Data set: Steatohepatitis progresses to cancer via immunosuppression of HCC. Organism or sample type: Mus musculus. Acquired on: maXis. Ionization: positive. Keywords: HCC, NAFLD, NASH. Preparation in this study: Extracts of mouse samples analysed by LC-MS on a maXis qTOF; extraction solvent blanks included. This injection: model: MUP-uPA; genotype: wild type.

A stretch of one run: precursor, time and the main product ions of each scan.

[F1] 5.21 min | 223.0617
dominant: 95.053, 99.068, 133.046, 182.935, 182.955, 188.094, 200.961, 201.096, 203.964, 223.061. major: 95.085, 162.970, 176.978, 178.119, 198.120, 210.985, 220.876.

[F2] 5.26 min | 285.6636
dominant: 215.120, 224.124, 233.129, 263.149, 272.156. major: 254.143, 260.139, 274.156. minor: 81.067, 85.068, 86.068, 119.084, 161.132, 164.075, 176.078, 178.084, 196.094, 200.113, 206.118, 209.115, 215.056, 219.062, 224.075, 234.130, 242.134, 253.118, 257.243, 261.112, 269.104, 283.159.

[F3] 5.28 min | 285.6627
dominant: 215.117, 224.124, 233.129, 263.149, 272.153. major: 206.113, 242.135, 254.141, 260.144, 274.155. minor: 81.068, 95.084, 109.104, 131.082, 149.080, 160.120, 161.136, 163.100, 165.076, 167.068, 172.102, 179.096, 187.100, 197.115, 210.125, 231.055, 251.095, 251.137, 262.865, 265.144, 275.129, 283.170, 284.157.

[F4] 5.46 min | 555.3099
dominant: 555.306. minor: 130.048, 144.102, 151.115, 162.018, 216.074, 221.141, 225.116, 231.172, 235.147, 243.212, 245.126, 251.118, 255.145, 259.140, 293.127, 296.114, 327.121, 328.159, 342.133, 355.222, 394.290, 463.141, 478.295, 513.201, 515.276, 517.357, 522.299, 526.762, 551.352, 552.244, 552.367, 553.056, 553.281, 553.322, 553.386.

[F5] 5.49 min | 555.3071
dominant: 478.278, 555.314. major: 123.077, 235.124, 321.246, 460.271, 473.118, 479.287, 553.294, 553.331, 553.361. minor: 95.082, 149.094, 222.147, 291.195, 321.201, 331.186, 340.260, 346.155, 373.269, 419.282, 433.065, 457.211, 472.234, 476.266, 504.493, 507.654, 521.349, 531.521, 534.220, 537.340, 538.290, 539.395, 540.396, 552.324, 553.631.

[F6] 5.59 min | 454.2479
dominant: 374.289. major: 151.108, 260.180, 375.294. minor: 93.068, 119.091, 129.049, 130.073, 130.999, 131.083, 148.119, 148.970, 154.930, 160.130, 191.032, 196.143, 216.136, 227.015, 231.974, 238.121, 257.052, 257.082, 273.148, 282.192, 286.867, 291.188, 293.173, 294.169, 315.122, 323.271, 388.210, 390.272, 403.194, 427.127, 452.235, 452.295.

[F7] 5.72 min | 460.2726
dominant: 460.268. major: 119.082, 137.080, 155.105, 169.120, 194.123, 201.146, 223.133, 242.116, 272.092, 282.116, 321.202, 322.250, 325.179, 339.248, 363.238, 368.271, 378.223, 379.242, 442.266, 449.232, 458.351. minor: 93.067, 127.041, 133.098, 148.121, 152.115, 162.139, 173.134, 233.122, 236.057, 260.113, 266.140, 296.167, 298.125, 360.220.

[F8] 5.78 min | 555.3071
dominant: 555.309. minor: 81.068, 85.027, 117.069, 131.085, 133.098, 144.093, 148.105, 162.090, 166.095, 175.115, 186.048, 217.119, 229.196, 247.100, 248.103, 274.104, 295.120, 295.690, 333.207, 336.239, 351.194, 358.115, 396.061, 427.300, 460.173, 465.190, 472.315, 491.260, 523.691, 534.949, 553.308, 553.391. trace: 162.045, 231.136, 328.156.

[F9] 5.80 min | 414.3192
dominant: 414.322. major: 323.256. minor: 83.049, 85.050, 110.074, 123.108, 125.995, 126.021, 137.135, 143.079, 144.099, 147.119, 181.122, 189.079, 189.155, 194.033, 203.173, 216.185, 221.143, 245.074, 275.204, 277.219, 293.124, 297.167, 299.231, 338.200, 344.274, 352.249, 359.217, 365.172, 369.159, 377.165, 387.698, 392.732, 398.218, 412.229.

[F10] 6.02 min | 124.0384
dominant: 124.039. minor: 84.046.

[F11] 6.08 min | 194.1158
dominant: 194.113. minor: 107.069, 116.001, 135.039, 140.998, 146.972, 160.105, 164.983, 169.958, 170.970, 181.037, 182.108, 186.981, 190.980.

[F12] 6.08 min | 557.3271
dominant: 557.326. major: 335.217. minor: 84.080, 97.105, 136.076, 142.930, 147.084, 174.130, 188.002, 195.114, 214.127, 230.200, 243.037, 243.144, 251.194, 303.085, 323.257, 345.246, 353.249, 367.336, 377.233, 380.275, 412.135, 412.180, 417.200, 429.721, 494.190, 501.327, 537.272, 540.376, 542.332, 542.874, 554.286, 554.335, 554.423, 555.219.

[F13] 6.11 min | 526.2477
dominant: 197.078. major: 177.091, 237.106, 335.217, 401.229, 524.284, 526.247. minor: 109.099, 126.011, 145.096, 177.128, 190.094, 198.092, 231.102, 235.098, 276.131, 291.199, 301.184, 337.170, 351.188, 370.196, 392.239, 393.201, 439.299, 469.334, 487.340, 499.248, 501.961, 505.346, 506.342, 507.336, 508.248, 511.333, 523.252, 523.356, 524.187.

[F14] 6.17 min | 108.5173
dominant: 87.004, 96.010. major: 95.019, 97.036.

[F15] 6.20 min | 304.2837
dominant: 304.287. minor: 99.078, 109.099, 113.060, 152.002, 193.118, 194.165, 202.094, 211.138, 214.093, 223.075, 236.124, 245.000, 251.225, 255.149, 256.183, 256.265, 261.228, 265.101, 266.239, 268.127, 268.263, 269.230, 271.155, 282.046, 287.268, 294.995, 297.142, 299.890, 302.137. trace: 159.124, 165.009, 220.052, 247.084, 248.905, 253.223.

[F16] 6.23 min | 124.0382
dominant: 124.038. minor: 113.965.

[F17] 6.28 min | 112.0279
dominant: 88.005, 93.021, 97.010, 98.020, 99.019, 112.029. major: 83.995, 97.025, 100.014, 102.013.

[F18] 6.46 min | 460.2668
dominant: 119.084, 415.212, 460.266. major: 135.080. minor: 121.099, 135.116, 195.977, 217.130, 277.220, 281.128, 295.225, 412.199, 416.221. trace: 81.070, 103.050, 111.042, 113.056, 115.051, 134.100, 136.084, 136.116, 239.061, 257.086, 276.144, 291.166, 347.255, 354.071, 373.821, 381.257, 381.287, 386.181, 414.206, 415.982, 418.225, 423.228, 457.362.

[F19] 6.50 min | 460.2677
dominant: 119.085, 135.079, 460.270. major: 415.217, 416.212. minor: 91.039, 111.040, 120.086, 130.048, 134.076, 175.054, 207.099, 211.154, 213.159, 238.082, 277.860, 281.135, 282.158, 315.923, 333.278, 337.194, 346.749, 349.118, 363.251, 365.150, 386.237, 395.218, 395.288, 408.725, 412.238, 414.446, 415.170, 418.666, 441.283, 443.325, 445.302.

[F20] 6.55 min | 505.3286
dominant: 505.328. major: 99.084, 116.015, 135.012, 145.059, 153.086, 157.122, 160.071, 162.021, 173.095, 193.155, 203.026, 210.111, 248.199, 253.261, 263.205, 277.215, 309.275, 310.197, 329.126, 333.208, 345.111, 353.071, 381.166, 384.304, 425.192, 449.834, 455.165, 486.321, 487.312, 488.285, 494.161, 501.284, 503.305. minor: 259.208, 333.287.

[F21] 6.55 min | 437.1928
dominant: 437.190. minor: 86.097, 135.048, 137.076, 151.111, 189.120, 225.062, 257.148, 258.047, 268.255, 285.085, 323.200, 345.248, 346.098, 355.236, 383.302, 385.853, 399.733. trace: 176.142, 191.975, 195.096, 203.876, 255.161, 270.190, 298.070, 315.162, 358.177, 359.216, 361.237, 371.152, 386.689, 394.217, 399.322, 402.316, 405.060, 416.289.

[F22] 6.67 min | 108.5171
dominant: 82.997, 87.004, 101.013. major: 77.998, 96.010, 98.016, 104.984.

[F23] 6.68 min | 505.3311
dominant: 505.338. major: 119.086, 162.021, 245.229, 246.227, 267.220, 362.284, 451.210, 487.318, 488.224, 489.310, 503.337. minor: 105.052, 121.064, 137.099, 144.009, 155.068, 157.065, 157.080, 162.002, 167.900, 182.077, 213.089, 232.145, 265.226, 277.218, 285.254, 316.964, 328.913, 332.195, 335.193, 366.250, 369.198, 373.196, 411.207, 488.318.

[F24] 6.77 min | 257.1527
dominant: 225.131, 234.135. major: 121.101, 149.131, 184.091, 190.090, 226.135, 232.027, 246.145. minor: 93.074, 107.084, 130.072, 144.073, 150.078, 177.090, 177.112, 179.791, 183.907, 184.059, 193.125, 197.096, 204.107, 207.118, 213.998, 224.046, 224.806, 228.137, 229.153, 235.084, 237.130, 238.151, 240.111, 244.970, 245.831, 251.096.

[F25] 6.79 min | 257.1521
dominant: 225.132, 234.137. major: 107.086, 124.035, 136.981, 150.066, 166.071, 171.117, 178.096, 183.171, 184.092, 188.102, 196.100, 216.124, 237.139, 239.145, 241.223, 245.133. minor: 93.068, 130.044, 139.005, 152.034, 154.941, 165.020, 171.087, 172.107, 181.041, 194.111, 202.055, 207.024, 217.068, 223.053, 233.131, 241.076, 246.134, 248.142.

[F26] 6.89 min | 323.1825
dominant: 323.181. minor: 86.031, 99.989, 145.068, 149.011, 155.059, 181.069, 190.044, 201.127, 224.065, 241.161, 250.053, 265.142, 277.193, 277.216, 285.298, 321.153, 321.238. trace: 126.967, 149.130, 151.034, 199.148, 227.106, 231.205, 269.932, 271.028, 273.034, 279.227, 305.246, 306.217, 307.170.

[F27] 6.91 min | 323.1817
dominant: 323.182. minor: 91.054, 116.971, 119.082, 131.078, 178.999, 193.157, 203.128, 241.172, 257.100, 261.045, 265.253, 292.977, 307.128, 315.681, 316.185, 320.004, 321.245. trace: 263.984, 277.208, 279.915, 289.165.

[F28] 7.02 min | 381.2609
dominant: 381.261. major: 379.257. minor: 126.003, 154.081, 188.063, 198.853, 227.899, 263.033, 290.700, 291.991, 297.035, 303.157, 312.958, 322.994, 337.217, 339.202, 339.225, 351.164, 358.073, 361.227, 363.254, 379.127. trace: 109.064, 128.050, 281.101, 316.849, 334.716, 346.865, 361.147, 365.282, 379.090, 379.211.

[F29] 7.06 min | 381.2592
dominant: 381.259. major: 379.249. minor: 117.036, 122.035, 125.098, 161.123, 186.115, 228.045, 262.195, 280.074, 296.984, 299.145, 299.213, 316.850, 330.120, 331.154, 339.224, 348.029, 360.979, 363.259, 365.029. trace: 97.099, 99.993, 192.990, 301.211, 351.147.

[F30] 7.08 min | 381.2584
dominant: 381.257. major: 363.254, 379.244. minor: 136.922, 163.075, 193.077, 243.206, 265.163, 294.921, 296.224, 303.098, 306.002, 313.208, 315.844, 323.187, 325.684, 336.982, 360.247, 361.235, 362.010, 379.145. trace: 116.071, 175.140, 192.936, 198.094, 235.006, 262.070, 280.130, 287.926, 304.899, 336.163, 379.312, 379.742.

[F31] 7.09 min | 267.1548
dominant: 95.085, 126.975, 149.967, 176.983, 178.009, 203.132, 211.197, 220.883, 233.122, 239.042, 249.184, 256.846. major: 87.041, 113.042, 140.997, 169.124, 173.030, 176.928, 180.934, 193.021, 223.131.

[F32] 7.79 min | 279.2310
dominant: 107.083, 115.962, 118.907, 154.942, 157.061, 158.083, 174.899, 175.025, 189.063, 201.016, 207.052, 208.069, 213.914, 228.979, 246.954, 248.136, 259.164, 277.206. major: 104.106, 162.002, 164.008, 184.070, 207.094, 219.106, 231.149, 238.921, 243.046.

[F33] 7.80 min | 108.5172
dominant: 87.005. major: 96.012, 98.036, 99.010, 105.026. minor: 98.921.

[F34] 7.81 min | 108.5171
dominant: 79.018, 87.004, 97.989. major: 77.999, 94.018, 96.030.

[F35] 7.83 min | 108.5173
dominant: 86.008. major: 77.997, 87.005, 88.005, 98.009.

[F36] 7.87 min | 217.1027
dominant: 217.106. minor: 80.947, 125.129, 131.001, 133.924, 150.968, 151.944, 165.123, 167.014, 174.951, 192.986, 194.113, 195.011, 201.113.

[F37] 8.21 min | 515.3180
dominant: 515.319. minor: 119.060, 126.021, 167.011, 201.099, 241.179, 251.036, 273.231, 309.136, 313.280, 335.213, 339.774, 341.294, 346.831, 350.134, 363.182, 391.315, 397.217, 412.731, 413.114, 420.857, 441.287, 452.531, 471.772, 481.286, 512.304, 513.319. trace: 136.926, 137.128, 247.204, 274.925, 319.194, 353.050, 373.656, 434.220, 465.239.

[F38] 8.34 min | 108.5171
dominant: 77.999, 87.011, 96.010. major: 78.997, 86.006, 96.025, 106.013.

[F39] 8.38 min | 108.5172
dominant: 87.005, 96.010. major: 95.009. minor: 90.945.

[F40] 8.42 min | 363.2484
dominant: 130.999, 174.135, 175.154, 207.046, 222.986, 231.051, 237.159, 265.071, 276.872, 276.950, 282.973, 289.950, 320.146, 324.056, 339.214, 359.801, 361.307. major: 333.891, 347.312.
